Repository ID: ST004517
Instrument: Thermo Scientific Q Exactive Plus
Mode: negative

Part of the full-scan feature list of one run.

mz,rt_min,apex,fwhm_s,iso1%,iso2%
360.141,3.18,6.8e5,8,15,2
293.114,3.18,6.5e5,10,15,2
183.030,3.18,6.4e5,8,9,-
153.019,3.18,4.4e5,10,8,-
231.135,3.20,1.2e6,8,11,1
225.088,3.20,9.8e5,10,11,-
88.988,3.22,7.8e5,14,-,-
357.214,3.24,1.2e5,10,21,-
318.167,3.24,1.1e5,9,14,-
316.151,3.27,2.8e5,16,15,-
156.067,3.27,2.2e5,31,8,-
315.073,3.27,1.1e5,8,16,-
230.013,3.31,1.2e5,10,9,-
904.892,3.31,1.2e5,9,78,-
244.130,3.32,1.3e6,8,10,1
360.178,3.32,1.8e5,11,14,-
307.126,3.33,1.1e5,8,-,-
264.055,3.35,7.3e5,9,9,5
228.034,3.37,1.4e5,8,11,-
279.109,3.39,2.5e5,9,-,-
203.083,3.39,2.4e5,71,-,-
218.104,3.41,5.1e5,9,-,-
518.247,3.41,2.5e5,8,23,5
207.931,3.44,2.1e5,255,-,-
258.146,3.46,7.4e5,8,11,1
190.929,3.47,2.9e5,99,3,-
288.157,3.49,1.6e5,9,-,-
305.088,3.51,1.9e5,9,13,-
179.039,3.57,4.1e5,7,7,5
221.067,3.59,4.4e5,7,8,-
88.988,3.60,5.5e5,22,-,-
255.051,3.65,4.5e5,6,11,-
261.008,3.65,1.5e5,7,10,6
407.157,3.69,2.2e5,7,18,-
346.162,3.69,1.9e5,7,15,-
294.131,3.70,1.8e5,6,11,-
235.109,3.70,1.5e5,7,12,-
523.169,3.72,1.0e5,6,22,-
359.157,3.74,2.5e5,17,16,-
221.093,3.74,7.4e5,6,11,-
279.135,3.74,3.9e5,6,15,-
279.109,3.74,1.2e5,7,14,-
227.140,3.77,1.7e5,8,11,-
245.097,3.79,1.7e5,19,-,-
368.062,3.81,5.8e5,6,16,3
481.158,3.81,4.4e5,6,21,4
219.051,3.82,3.1e5,5,9,-
308.110,3.82,1.8e5,6,9,-
447.210,3.82,1.5e5,6,21,-
330.167,3.83,1.4e5,7,18,-
310.116,3.84,2.8e5,5,13,-
454.194,3.85,1.5e5,10,21,-
153.019,3.87,8.8e5,11,-,-
301.152,3.87,1.1e5,5,13,-
385.024,3.88,1.1e6,5,16,3
374.157,3.88,2.5e5,7,20,-
962.408,3.88,1.5e5,4,88,-
311.081,3.88,1.2e5,6,15,-
206.046,3.90,5.2e5,6,-,-
613.177,3.90,1.3e5,4,31,-
322.126,3.91,3.7e5,5,-,-
430.194,3.92,2.2e5,5,18,-
109.029,3.92,1.9e5,6,-,-
519.267,3.92,1.5e5,4,26,-
281.112,3.92,1.3e5,6,12,-
316.151,3.92,4.9e5,7,14,-
380.156,3.92,1.7e5,4,14,-
589.284,3.94,1.5e5,4,26,-
362.139,3.96,1.3e6,5,15,4
347.146,3.96,1.3e5,5,-,-
332.147,3.98,2.5e5,8,16,-
344.183,3.98,2.9e5,5,15,-
403.184,3.99,1.3e5,7,19,-
184.062,4.03,4.6e5,5,9,-
304.131,4.03,1.2e5,5,18,-
198.041,4.03,1.1e5,5,-,-
357.076,4.03,1.3e6,10,14,4
308.110,4.04,2.2e5,4,8,-
491.236,4.04,2.0e5,4,25,-
267.097,4.04,1.4e5,5,12,-
366.131,4.05,2.3e5,5,16,-
244.131,4.06,3.2e5,5,10,-
593.131,4.06,1.7e5,15,37,8
389.073,4.06,1.3e5,4,14,-
385.173,4.09,4.3e5,6,17,-
203.056,4.11,1.6e5,5,8,-
316.152,4.13,4.2e5,7,15,-
318.110,4.13,2.0e5,5,17,-
341.091,4.17,2.2e5,4,21,-
531.082,4.19,1.3e5,4,23,-
302.136,4.20,1.0e6,5,13,1
514.121,4.20,4.1e5,3,22,5
358.199,4.20,1.7e5,3,15,-
145.051,4.20,1.6e5,6,-,-
719.241,4.20,1.4e5,3,41,-
246.992,4.20,1.1e5,4,-,-
313.057,4.22,3.1e5,5,16,-
403.184,4.22,2.9e5,4,15,-
362.139,4.22,2.6e5,4,12,-
149.028,4.22,3.1e5,6,6,-
